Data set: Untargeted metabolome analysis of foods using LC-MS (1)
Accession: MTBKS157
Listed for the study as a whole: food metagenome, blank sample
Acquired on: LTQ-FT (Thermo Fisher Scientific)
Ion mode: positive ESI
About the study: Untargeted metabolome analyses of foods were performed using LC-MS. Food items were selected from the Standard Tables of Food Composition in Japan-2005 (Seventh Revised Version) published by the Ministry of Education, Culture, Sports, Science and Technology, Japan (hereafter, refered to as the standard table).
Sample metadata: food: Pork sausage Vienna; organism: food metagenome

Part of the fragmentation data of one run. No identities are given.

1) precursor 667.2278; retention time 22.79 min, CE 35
m/z (Th);rel. int.
325.049;1.000
362.677;0.088
457.964;0.322
486.918;0.235

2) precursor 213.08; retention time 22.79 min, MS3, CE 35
m/z (Th);rel. int.
69.929;0.325
115.985;1.000

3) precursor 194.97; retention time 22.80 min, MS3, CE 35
m/z (Th);rel. int.
98.008;0.052
125.856;1.000
151.343;0.022
167.085;0.172

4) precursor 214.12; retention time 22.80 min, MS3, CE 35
m/z (Th);rel. int.
51.155;0.025
69.939;0.192
71.172;0.120
116.031;0.689
117.071;1.000

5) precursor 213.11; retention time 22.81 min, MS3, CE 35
m/z (Th);rel. int.
69.936;0.210
116.016;1.000

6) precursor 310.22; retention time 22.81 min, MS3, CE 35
m/z (Th);rel. int.
97.918;0.063
116.051;0.122
125.705;0.605
165.994;0.127
194.997;0.918
213.146;1.000

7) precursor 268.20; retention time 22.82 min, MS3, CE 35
m/z (Th);rel. int.
212.109;1.000
252.094;0.034

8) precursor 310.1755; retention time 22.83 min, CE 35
m/z (Th);rel. int.
116.003;0.079
125.933;0.137
167.061;0.030
195.030;0.519
213.074;1.000

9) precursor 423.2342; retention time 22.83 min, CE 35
m/z (Th);rel. int.
276.273;0.028
310.219;1.000
351.175;0.031
377.275;0.025
404.189;0.042
405.389;0.069
410.778;0.043
415.770;0.030

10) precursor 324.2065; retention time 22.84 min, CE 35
m/z (Th);rel. int.
212.093;0.034
268.212;1.000

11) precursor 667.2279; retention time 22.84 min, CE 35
m/z (Th);rel. int.
349.211;0.949
429.030;0.856
486.820;1.000
648.548;0.286
649.555;0.998
650.240;0.920

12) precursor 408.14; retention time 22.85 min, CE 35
m/z (Th);rel. int.
179.053;0.030
243.090;0.039
261.155;1.000
279.046;0.098
308.060;0.023
333.258;0.051
390.099;0.057

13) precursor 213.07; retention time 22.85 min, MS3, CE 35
m/z (Th);rel. int.
69.945;0.177
116.000;1.000

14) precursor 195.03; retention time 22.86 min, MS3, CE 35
m/z (Th);rel. int.
97.874;0.067
125.904;1.000
151.102;0.032
167.152;0.079

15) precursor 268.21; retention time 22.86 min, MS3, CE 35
m/z (Th);rel. int.
212.053;1.000
252.001;0.095

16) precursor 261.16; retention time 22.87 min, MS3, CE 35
m/z (Th);rel. int.
139.907;0.023
215.687;0.024
216.987;0.066
243.108;1.000

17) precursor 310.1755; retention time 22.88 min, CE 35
m/z (Th);rel. int.
97.997;0.020
115.996;0.060
125.859;0.156
167.036;0.047
195.010;0.485
213.082;1.000

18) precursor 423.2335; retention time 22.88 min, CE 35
m/z (Th);rel. int.
310.196;1.000
315.158;0.025
370.191;0.039
405.244;0.127
410.905;0.137
413.745;0.029
414.838;0.053

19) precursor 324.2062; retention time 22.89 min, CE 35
m/z (Th);rel. int.
212.144;0.049
268.225;1.000

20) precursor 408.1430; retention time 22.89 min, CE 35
m/z (Th);rel. int.
179.102;0.028
243.138;0.053
261.105;1.000
279.044;0.116
308.226;0.031
333.148;0.056
390.217;0.079

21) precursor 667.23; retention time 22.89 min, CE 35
m/z (Th);rel. int.
399.013;0.669
486.957;0.694
569.400;0.417
616.332;0.735
648.733;0.321
649.827;0.223
656.046;1.000

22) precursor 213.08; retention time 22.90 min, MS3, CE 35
m/z (Th);rel. int.
70.031;0.207
115.996;1.000

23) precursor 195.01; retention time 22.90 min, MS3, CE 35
m/z (Th);rel. int.
125.915;1.000
151.172;0.050
167.181;0.039

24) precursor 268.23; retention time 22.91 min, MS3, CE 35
m/z (Th);rel. int.
212.127;1.000
252.145;0.038

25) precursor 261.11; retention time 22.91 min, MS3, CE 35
m/z (Th);rel. int.
217.136;0.045
243.128;1.000

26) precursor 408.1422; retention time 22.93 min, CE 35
m/z (Th);rel. int.
179.076;0.031
243.254;0.038
261.180;1.000
279.078;0.154
308.157;0.042
333.194;0.064
390.236;0.074

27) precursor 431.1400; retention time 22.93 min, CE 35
m/z (Th);rel. int.
137.016;1.000
203.138;0.078
215.175;0.047
301.351;0.075
302.359;0.052
385.877;0.060
390.837;0.049
398.192;0.152
412.331;0.096
413.290;0.047

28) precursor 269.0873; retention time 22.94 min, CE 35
m/z (Th);rel. int.
137.008;0.924
180.138;0.036
182.069;1.000
183.088;0.028
184.081;0.042
205.080;0.021
223.126;0.521
251.074;0.659
251.765;0.027

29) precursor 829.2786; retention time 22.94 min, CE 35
m/z (Th);rel. int.
475.563;0.240
487.313;0.579
529.420;0.510
585.459;1.000
648.721;0.450
783.125;0.188
792.927;0.213
811.080;0.506
813.954;1.000

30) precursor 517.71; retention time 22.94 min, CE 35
m/z (Th);rel. int.
237.141;0.273
324.291;0.429
365.181;0.258
398.942;0.584
443.192;0.237
455.664;0.343
476.904;0.280
487.509;0.271
499.326;0.548
506.397;1.000
